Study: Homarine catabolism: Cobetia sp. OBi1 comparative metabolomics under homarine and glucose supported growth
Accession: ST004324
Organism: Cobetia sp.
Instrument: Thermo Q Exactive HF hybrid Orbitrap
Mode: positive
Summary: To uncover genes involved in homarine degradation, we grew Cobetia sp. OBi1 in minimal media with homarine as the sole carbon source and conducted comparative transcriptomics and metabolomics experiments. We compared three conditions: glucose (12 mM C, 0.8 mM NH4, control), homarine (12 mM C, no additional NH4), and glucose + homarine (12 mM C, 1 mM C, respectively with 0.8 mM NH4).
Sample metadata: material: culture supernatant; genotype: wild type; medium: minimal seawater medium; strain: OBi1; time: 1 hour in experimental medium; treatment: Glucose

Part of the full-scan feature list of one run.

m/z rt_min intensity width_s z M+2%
111.056 8.08 1.7e5 24 - -
126.137 8.14 2.2e6 16 1 1
86.061 8.14 3.1e5 37 - -
125.131 8.14 1.9e5 16 - -
80.132 8.15 7.8e5 15 - -
61.040 8.20 4.1e5 25 - -
112.040 8.23 4.3e5 13 1 -
155.054 8.38 9.5e6 17 1 -
200.112 8.38 3.1e5 17 - -
193.010 8.38 2.0e5 16 - -
177.036 8.40 7.5e5 16 - -
154.057 8.40 1.8e5 17 - -
129.103 8.57 1.6e5 18 - -
114.092 8.58 2.2e5 13 - -
360.180 8.60 2.4e5 22 - -
61.040 8.61 3.6e5 11 - -
169.072 8.66 3.3e6 16 1 5
122.082 8.66 3.1e6 21 1 -
152.046 8.66 3.4e5 16 1 -
407.171 8.66 2.0e5 15 1 -
72.082 8.67 3.8e5 54 - -
70.066 8.67 2.4e5 18 - -
112.062 8.67 2.1e5 9 - -
130.159 8.69 6.5e5 217 - -
191.054 8.69 6.0e5 13 1 5
100.076 8.69 3.1e5 52 1 -
124.087 8.74 3.2e5 6 - -
149.024 8.77 8.7e5 698 - -
61.040 8.84 3.9e5 15 - -
212.095 8.87 4.1e6 271 - -
224.128 8.87 3.5e5 17 1 -
118.087 8.87 2.2e5 49 - -
121.102 8.87 2.1e5 5 - -
161.092 8.93 1.8e6 13 1 -
114.092 8.93 2.3e5 14 - -
144.066 8.95 3.7e5 14 1 -
183.074 8.98 1.6e5 15 - -
116.071 9.00 6.3e5 16 - -
122.109 9.01 1.7e6 15 - -
361.214 9.01 3.2e5 15 1 -
123.115 9.03 7.4e6 15 1 -
77.110 9.03 5.4e5 15 1 -
121.102 9.03 4.5e5 10 - -
60.045 9.03 2.6e5 66 - -
255.101 9.03 2.5e5 131 - -
373.095 9.03 1.7e5 15 - -
86.061 9.04 3.5e5 143 1 -
70.066 9.04 2.5e5 78 - -
194.118 9.09 7.1e5 18 1 -
60.045 9.10 2.2e5 4 - -
218.139 9.13 2.1e5 12 1 -
202.108 9.15 5.1e5 16 1 -
85.077 9.15 2.6e5 4 - -
103.087 9.15 1.6e5 4 - -
61.040 9.20 3.8e5 28 - -
113.108 9.23 4.7e5 17 - -
114.092 9.33 2.6e5 45 - -
124.087 9.36 3.4e5 173 - -
130.047 9.42 1.5e6 15 - -
223.039 9.42 2.0e5 11 - -
152.029 9.42 1.8e5 13 - -
97.077 9.47 1.8e6 14 1 -
60.045 9.47 3.5e5 30 - -
143.082 9.48 1.3e8 14 1 -
144.079 9.48 9.1e5 13 1 -
451.116 9.48 3.8e5 15 1 -
101.071 9.48 1.5e5 50 - -
113.108 9.50 4.6e5 23 - -
196.108 9.50 2.5e5 4 - -
201.135 9.50 2.5e5 15 - -
104.071 9.51 3.4e6 232 1 -
88.076 9.51 8.8e5 5 - -
130.159 9.51 4.7e5 10 - -
100.076 9.51 3.1e5 90 - -
94.066 9.53 2.0e6 7 1 -
89.035 9.55 3.4e5 9 - -
144.982 9.55 2.7e5 838 - -
261.088 9.61 1.5e6 306 - -
234.077 9.61 4.8e5 136 - -
61.040 9.65 3.4e5 21 - -
106.087 9.68 2.4e6 22 1 -
88.076 9.68 9.4e5 225 - -
120.066 9.68 3.5e5 16 - -
187.144 9.78 1.7e5 22 - -
97.077 9.81 1.6e5 104 - -
72.082 9.82 2.9e5 56 - -
113.108 9.86 3.8e5 27 - -
60.045 9.87 3.1e5 7 - -
138.055 9.93 4.5e5 42 - -
61.040 10.07 3.6e5 20 - -
114.092 10.12 2.2e5 28 1 -
156.077 10.18 3.1e5 45 - -
60.045 10.18 3.0e5 20 - -
113.108 10.20 3.1e5 22 - -
72.082 10.20 2.6e5 18 - -
110.072 10.20 1.9e5 37 - -
60.058 10.20 1.6e5 55 - -
158.077 10.24 2.1e5 43 - -
71.061 10.24 1.9e5 24 - -
60.045 10.29 2.9e5 6 - -
111.069 10.32 1.0e6 39 - -
157.074 10.33 3.4e6 40 - -
110.072 10.33 1.8e5 57 - -
61.040 10.41 3.6e5 11 - -
72.082 10.41 2.9e5 13 - -
70.066 10.41 1.7e5 98 - -
203.139 10.44 3.4e5 16 1 -
72.082 10.50 2.7e5 17 - -
75.101 10.50 1.5e5 224 - -
102.092 10.52 1.5e5 94 - -
114.092 10.53 2.2e5 30 - -
61.040 10.55 3.6e5 7 - -
90.056 10.58 5.0e5 19 - -
60.045 10.60 3.2e5 5 - -
111.092 10.60 2.0e5 43 - -
144.066 10.60 1.9e5 17 1 -
60.058 10.61 1.5e5 29 - -
161.092 10.63 3.1e5 17 1 -
93.074 10.64 3.9e6 17 1 1
84.045 10.64 2.5e5 12 - -
147.077 10.67 1.8e6 18 1 -
60.045 10.67 3.4e5 6 - -
130.050 10.69 1.1e6 17 1 -
61.040 10.69 4.2e5 20 - -
353.056 10.70 4.1e6 19 1 -
431.033 10.70 5.7e5 19 1 -
375.038 10.70 4.3e5 20 1 -
453.015 10.70 1.7e5 22 1 -
86.061 10.73 2.3e5 6 - -
60.045 10.80 3.4e5 9 - -
217.082 10.84 1.5e5 17 - -
86.061 10.89 2.1e5 6 - -
71.061 10.92 2.0e5 32 - -
86.061 10.95 1.9e5 6 - -
111.092 11.00 1.5e5 31 - -
61.040 11.04 4.1e5 11 - -
159.077 11.06 6.9e6 13 1 -
123.041 11.06 1.8e5 70 1 -
106.050 11.07 2.8e5 10 - -
129.066 11.07 2.1e5 15 - -
86.061 11.07 1.9e5 6 - -
130.159 11.09 5.0e5 184 - -
62.061 11.12 9.1e5 404 - -
60.045 11.12 3.8e5 18 - -
71.061 11.13 1.9e5 42 - -
148.061 11.15 6.1e6 18 1 -
130.050 11.15 1.4e6 18 - -
84.045 11.15 9.1e5 18 1 -
102.056 11.15 2.8e5 18 1 -
192.025 11.16 1.5e5 18 - -
60.045 11.20 3.6e5 10 - -
132.102 11.27 2.5e5 14 - -
90.056 11.29 2.1e5 5 - -
114.092 11.30 2.4e5 110 - -
72.082 11.33 2.3e5 39 - -
106.087 11.35 1.9e5 26 - -
382.130 11.35 1.5e5 153 - -
146.093 11.37 3.7e5 14 1 -
86.061 11.37 2.0e5 18 - -
76.040 11.41 4.1e5 15 - -
61.040 11.41 3.8e5 65 - -
90.056 11.44 4.2e5 12 - -
86.061 11.49 2.0e5 6 - -
103.051 11.50 2.5e5 13 - -
134.045 11.50 2.3e5 18 - -
100.076 11.52 2.6e5 46 - -
365.106 11.54 3.5e5 36 1 -
117.066 11.54 1.5e5 16 - -
75.100 11.57 1.5e5 16 - -
100.076 11.58 2.3e5 18 1 -
118.087 11.62 1.7e5 39 1 -
71.061 11.68 1.6e5 9 - -
60.058 11.70 1.6e5 46 - -
176.103 11.77 1.6e5 16 - -
71.061 11.84 1.7e5 10 - -
86.061 11.85 1.7e5 22 - -
60.058 11.85 1.6e5 9 - -
173.031 11.87 3.8e5 15 1 5
64.017 11.90 1.8e5 95 - -
71.061 12.18 1.8e5 16 - -
86.061 12.22 1.5e5 19 - -
61.040 12.29 3.8e5 32 - -
71.061 12.31 1.9e5 16 - -
377.146 12.40 2.7e6 13 1 2
372.191 12.40 1.8e6 12 - -
297.159 12.40 6.0e5 157 - -
376.143 12.40 3.9e5 14 - -
371.187 12.40 2.5e5 12 - -
615.245 12.40 1.6e5 12 1 -
75.101 12.40 1.5e5 20 - -
393.120 12.42 2.2e5 13 - -
60.058 12.45 1.9e5 38 - -
64.017 12.56 2.1e5 55 - -
128.954 12.76 2.7e5 27 - -
72.082 12.78 3.8e5 17 - -
124.087 12.78 2.6e5 177 - -
75.100 12.78 1.7e5 5 - -
118.087 12.78 1.5e5 54 - -
112.062 12.79 3.0e5 5 - -
100.076 12.79 2.6e5 281 - -
114.092 12.82 2.0e5 33 1 -
71.061 12.82 1.6e5 59 - -
61.040 12.84 3.4e5 26 - -
97.992 12.84 3.0e5 199 - -
122.081 12.84 2.5e5 29 - -
60.058 12.86 2.1e5 6 - -
84.064 12.93 1.6e5 31 - -
75.100 12.93 1.6e5 23 - -
60.058 12.98 2.4e5 6 - -
84.064 13.04 1.7e5 17 - -
90.092 13.04 1.6e5 34 - -
319.107 13.09 7.5e5 16 1 4
60.058 13.10 2.2e5 6 - -
287.991 13.12 2.4e5 22 - -
246.965 13.14 2.7e5 22 1 8
122.082 13.28 1.9e5 32 - -
118.087 13.29 1.5e5 28 - -
60.058 13.32 2.2e5 6 - -
128.954 13.34 2.6e5 19 - -
60.058 13.40 2.1e5 5 - -
61.040 13.48 3.0e5 18 - -
60.058 13.51 2.4e5 7 - -
64.017 13.51 1.8e5 8 - -
72.082 13.53 1.9e5 50 - -
60.058 13.61 2.4e5 7 - -
367.094 13.62 3.1e6 346 - -
61.040 13.65 3.0e5 10 - -
114.092 13.70 2.1e5 136 - -
368.099 13.79 1.9e5 345 - -
60.045 13.81 4.4e5 158 - -
60.058 13.81 2.5e5 12 - -
130.159 13.87 1.9e5 21 - -
215.081 13.90 3.6e5 20 - -
61.040 13.90 2.7e5 17 - -
71.061 13.90 1.5e5 12 - -
139.988 13.92 1.5e5 163 - -
248.022 13.95 1.9e5 12 - -
133.028 13.98 4.3e5 12 - -
142.939 14.11 2.6e5 17 - -
84.064 14.14 1.6e5 19 - -
60.058 14.16 2.5e5 24 - -
164.921 14.19 1.6e5 19 - -
297.159 14.20 4.4e5 45 - -
130.159 14.22 1.7e5 58 - -
118.087 14.25 1.5e5 38 - -
261.088 14.36 2.7e5 474 - -
64.017 14.40 2.1e5 22 - -
60.045 14.44 4.4e5 32 - -
118.087 14.47 1.5e5 5 - -
64.017 14.51 2.2e5 15 - -
60.058 14.63 2.3e5 13 - -
64.017 14.74 2.1e5 13 - -
60.045 14.89 4.9e5 27 - -
60.058 14.89 2.3e5 11 - -
124.087 14.94 2.1e5 73 - -
61.040 14.98 2.9e5 30 - -
138.055 15.09 5.6e5 7 1 -
118.087 15.09 1.6e5 29 - -
60.058 15.11 2.4e5 8 - -
130.159 15.13 1.6e5 57 - -
73.077 15.17 1.8e5 31 - -
60.058 15.25 2.2e5 7 - -
61.040 15.27 2.4e5 36 - -
60.058 15.32 2.3e5 11 - -
73.077 15.43 1.6e5 16 - -
83.061 15.49 3.5e6 478 1 -
64.017 15.49 2.5e5 98 - -
72.082 15.53 1.6e5 74 - -
60.058 15.62 2.2e5 7 - -
61.040 15.81 1.9e5 5 - -
84.064 15.84 1.6e5 10 - -
62.983 15.96 1.6e5 66 - -
72.082 16.18 2.6e5 12 - -
95.061 16.18 1.6e5 50 - -
112.062 16.20 2.3e5 15 - -
130.159 16.21 1.4e5 99 - -
138.055 16.23 1.3e6 4 1 -
60.058 16.23 2.4e5 22 - -
156.991 16.23 2.1e5 44 - -
118.087 16.23 1.5e5 11 - -
84.064 16.29 1.7e5 245 - -
193.002 16.37 2.7e5 172 1 41
214.984 16.37 1.5e5 92 1 -
124.087 16.39 1.9e5 80 - -
178.986 16.40 2.3e5 131 - -
207.018 16.43 3.5e5 188 1 -
139.988 16.51 2.0e5 101 - -
138.055 16.60 7.0e5 5 - -
73.077 16.60 1.6e5 43 - -
100.113 16.65 3.1e5 46 1 -
62.983 16.83 1.9e5 35 - -
64.017 16.84 2.2e5 32 - -
100.113 16.94 2.3e5 40 - -
138.055 16.97 6.2e5 4 1 -
62.983 17.09 1.9e5 15 - -
72.082 17.11 2.5e5 34 - -
61.040 17.13 2.7e5 42 - -
112.062 17.13 1.7e5 21 - -
100.076 17.25 2.0e5 220 - -
62.983 17.32 2.0e5 16 - -
61.041 17.35 2.2e5 7 - -
137.984 17.37 1.5e5 8 - -
137.984 17.55 1.5e5 8 - -
138.055 17.71 6.8e6 4 1 -
196.108 17.71 2.4e5 6 - -
73.077 17.73 1.5e5 41 - -
115.087 17.95 2.2e5 124 - -
64.017 18.04 2.5e5 61 - -
92.038 18.14 2.5e5 8 - -
64.017 18.17 2.3e5 12 - -
124.087 18.18 1.7e5 67 - -
138.055 18.34 2.6e6 4 1 -
124.087 18.37 1.6e5 17 - -
92.038 18.50 2.9e5 59 - -
60.045 18.53 6.8e5 221 - -
64.017 18.56 2.4e5 35 - -
124.087 18.70 1.6e5 15 - -
139.988 18.81 1.5e5 142 - -
118.087 19.01 1.5e5 22 - -
138.055 19.02 1.5e7 3 1 -
60.065 19.02 8.3e5 637 - -
60.045 19.02 7.0e5 27 - -
196.108 19.02 6.6e5 3 - -
124.087 19.02 1.7e5 20 - -
60.058 19.04 2.4e5 111 1 -
138.055 19.10 1.6e6 4 1 -
64.017 19.15 2.5e5 15 - -
64.017 19.21 2.1e5 7 - -
92.038 19.27 2.3e5 14 - -
72.082 19.35 1.7e5 64 - -
64.017 19.40 2.2e5 13 - -
124.087 19.43 1.5e5 26 - -
92.038 19.46 2.3e5 21 - -
64.017 19.56 2.4e5 40 - -
118.087 19.63 1.6e5 53 - -
115.087 19.63 1.5e5 24 - -
74.061 19.85 1.5e5 28 - -
92.038 19.90 2.3e5 11 - -
92.038 19.96 1.9e5 5 - -
138.055 20.03 9.9e5 10 1 -
164.067 20.04 5.1e5 473 - -
180.045 20.04 3.2e5 361 - -
139.018 20.09 1.1e6 472 - -
137.984 20.10 1.8e5 174 - -
144.928 20.12 1.6e5 330 - -
74.061 20.20 1.5e5 26 - -
64.017 20.21 2.2e5 10 - -
62.983 20.23 2.3e5 170 - -
138.055 20.28 1.5e7 3 1 -
196.108 20.28 5.9e5 4 - -
94.066 20.28 4.6e5 54 - -
124.087 20.28 1.7e5 37 - -
64.017 20.37 1.7e5 8 - -
128.954 20.39 9.5e5 326 1 -
124.087 20.42 1.5e5 35 - -
118.087 20.48 1.5e5 18 - -
95.050 20.62 2.1e5 15 - -
92.038 20.64 2.9e5 38 - -
92.038 20.78 3.2e5 17 - -
94.066 20.85 2.0e5 5 - -
94.066 20.90 2.5e5 14 - -
62.983 21.03 2.1e5 27 - -
102.092 21.04 1.7e5 9 - -
112.062 21.06 2.7e5 12 - -
228.196 21.07 2.0e5 976 - -
259.148 21.07 1.6e5 56 1 -
141.001 21.09 4.5e5 67 - -
92.038 21.09 3.1e5 10 - -
100.076 21.09 3.0e5 62 1 -
95.050 21.09 2.8e5 25 - -
94.066 21.16 2.5e5 8 - -
92.038 21.18 2.8e5 20 - -
60.058 21.20 2.2e5 21 - -
118.087 21.23 1.5e5 33 - -
118.087 21.27 1.5e5 19 - -
102.092 21.30 1.6e5 20 - -
61.040 21.33 6.3e5 105 - -
60.058 21.35 2.1e5 36 - -
74.061 21.38 2.0e5 89 - -
97.992 21.41 6.5e5 337 - -
123.041 21.41 5.8e5 424 - -
95.050 21.47 2.6e5 20 - -
100.088 21.47 1.7e5 94 - -
137.984 21.47 1.7e5 74 - -
94.066 21.49 2.6e5 32 - -
100.087 21.58 1.6e5 7 - -
62.983 21.60 2.2e5 36 - -
118.087 21.61 1.6e5 23 - -
138.055 21.63 2.0e5 5 1 -
162.929 21.63 1.9e5 174 - -
202.922 21.77 2.3e5 240 - -
94.066 21.88 1.5e5 5 - -
60.058 21.92 1.7e5 4 - -
97.077 21.97 4.4e5 4 - -
